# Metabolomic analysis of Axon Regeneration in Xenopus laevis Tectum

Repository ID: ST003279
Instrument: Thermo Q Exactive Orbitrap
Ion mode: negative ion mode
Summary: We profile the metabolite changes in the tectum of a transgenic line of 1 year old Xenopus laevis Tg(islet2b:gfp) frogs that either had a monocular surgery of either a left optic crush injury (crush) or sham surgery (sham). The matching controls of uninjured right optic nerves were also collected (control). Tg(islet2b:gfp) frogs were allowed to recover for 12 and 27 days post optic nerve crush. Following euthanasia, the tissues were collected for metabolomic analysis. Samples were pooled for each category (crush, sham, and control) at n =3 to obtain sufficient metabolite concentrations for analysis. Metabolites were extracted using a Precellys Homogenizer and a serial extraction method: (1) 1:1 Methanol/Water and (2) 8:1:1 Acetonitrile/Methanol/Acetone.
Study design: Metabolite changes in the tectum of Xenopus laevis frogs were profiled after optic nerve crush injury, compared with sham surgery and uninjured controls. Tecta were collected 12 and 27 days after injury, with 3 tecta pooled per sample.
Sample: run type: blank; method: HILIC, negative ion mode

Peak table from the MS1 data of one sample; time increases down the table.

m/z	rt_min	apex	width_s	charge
91.0256	14.37	1.3e3	13	-
218.9287	14.37	6.6e2	21	-
223.0836	14.37	6.1e2	17	-
221.8523	14.40	1.7e4	7	-
190.8941	14.40	9.5e3	12	-
164.8388	14.40	9.5e3	12	-
164.8359	14.40	8.8e3	13	-
182.0220	14.40	7.9e3	33	-
163.8385	14.40	5.3e3	15	-
138.8592	14.40	3.4e3	15	-
137.0082	14.40	2.5e3	33	-
172.0832	14.40	1.6e3	12	-
413.6503	14.40	9.6e2	13	-
789.4878	14.40	8.5e2	15	-
312.9732	14.40	4.9e2	13	-
145.0497	14.44	6.1e2	15	-
92.9268	14.46	1.8e4	7	-
94.9239	14.46	1.0e4	7	-
94.9893	14.46	6.1e3	7	-
91.0040	14.46	3.9e3	8	-
91.0045	14.46	3.5e3	12	-
96.9209	14.46	2.0e3	12	-
196.0378	14.46	1.3e3	57	-
75.0075	14.46	1.2e3	13	-
119.9928	14.46	9.7e2	32	-
97.9639	14.46	8.5e2	35	-
183.8890	14.46	7.2e2	12	-
194.0166	14.46	6.6e2	20	-
287.9946	14.46	5.5e2	12	-
107.9927	14.49	6.0e3	10	-
87.7272	14.54	6.9e2	21	-
197.8028	14.57	2.6e3	21	-
257.0467	14.57	7.7e2	25	-
398.9515	14.62	7.2e2	17	-
183.9197	14.62	4.1e2	8	-
186.1031	14.65	6.3e3	20	-
135.9700	14.65	5.2e3	12	-
129.9748	14.65	5.1e3	17	-
132.8992	14.65	2.6e3	12	-
172.0912	14.65	1.7e3	26	-
157.8709	14.65	1.1e3	20	-
254.9058	14.65	8.2e2	20	-
136.8908	14.67	1.5e4	22	-
309.9874	14.67	5.1e2	19	-
318.0190	14.71	6.6e2	24	-
184.0376	14.71	4.4e2	16	-
92.9268	14.73	1.9e4	7	-
94.9239	14.73	1.3e4	7	-
164.8387	14.73	8.0e3	15	-
94.9893	14.73	6.9e3	7	-
107.9927	14.73	6.6e3	12	-
105.0175	14.73	3.0e3	7	-
88.0028	14.73	2.4e3	8	-
96.9210	14.73	1.4e3	7	-
226.9657	14.73	6.4e2	8	-
159.8686	14.73	4.7e2	10	-
188.8970	14.76	1.7e4	28	-
80.9730	14.76	1.7e3	13	-
190.8941	14.79	1.1e4	20	-
140.9118	14.79	1.1e4	21	-
197.8025	14.79	3.4e3	10	-
134.8962	14.79	1.6e3	13	-
160.9347	14.79	1.0e3	15	-
156.8859	14.79	9.2e2	21	-
329.1530	14.79	6.3e2	19	-
181.9758	14.79	5.9e2	11	-
242.0616	14.79	5.6e2	13	-
164.8365	14.87	4.0e3	9	-
132.8992	14.87	3.9e3	14	-
157.8715	14.87	6.9e2	13	-
160.8412	14.90	2.1e4	9	-
258.0467	14.90	1.9e4	37	-
128.9586	14.90	1.9e4	7	-
144.9226	14.90	1.8e4	27	-
162.8382	14.90	1.8e4	15	-
180.9725	14.90	1.8e4	7	-
158.9903	14.90	1.6e4	19	-
221.8522	14.90	1.5e4	7	-
119.0339	14.90	1.5e4	7	-
219.8551	14.90	1.5e4	7	-
94.9893	14.90	1.4e4	7	-
123.9010	14.90	1.3e4	7	-
196.8109	14.90	1.3e4	18	1
164.8387	14.90	1.2e4	6	-
140.9118	14.90	1.2e4	6	-
162.8417	14.90	1.2e4	7	-
116.0028	14.90	1.0e4	7	-
117.9999	14.90	8.0e3	7	-
164.8352	14.90	6.2e3	7	-
228.9939	14.90	5.1e3	7	-
209.8334	14.90	4.6e3	7	-
96.9864	14.90	4.2e3	9	-
108.9008	14.90	4.1e3	7	-
166.8342	14.90	3.9e3	18	-
88.0028	14.90	3.9e3	7	-
72.9418	14.90	3.5e3	7	-
196.9466	14.90	3.3e3	7	-
144.0343	14.90	2.9e3	7	-
138.8592	14.90	2.8e3	11	-
172.9406	14.90	2.3e3	7	-
270.0655	14.90	2.0e3	12	-
116.9714	14.90	1.4e3	12	-
142.9743	14.90	7.5e2	17	-
223.7984	14.90	6.4e2	25	-
181.8372	14.90	6.2e2	22	-
328.1282	14.90	4.9e2	12	-
250.0417	14.90	4.8e2	12	-
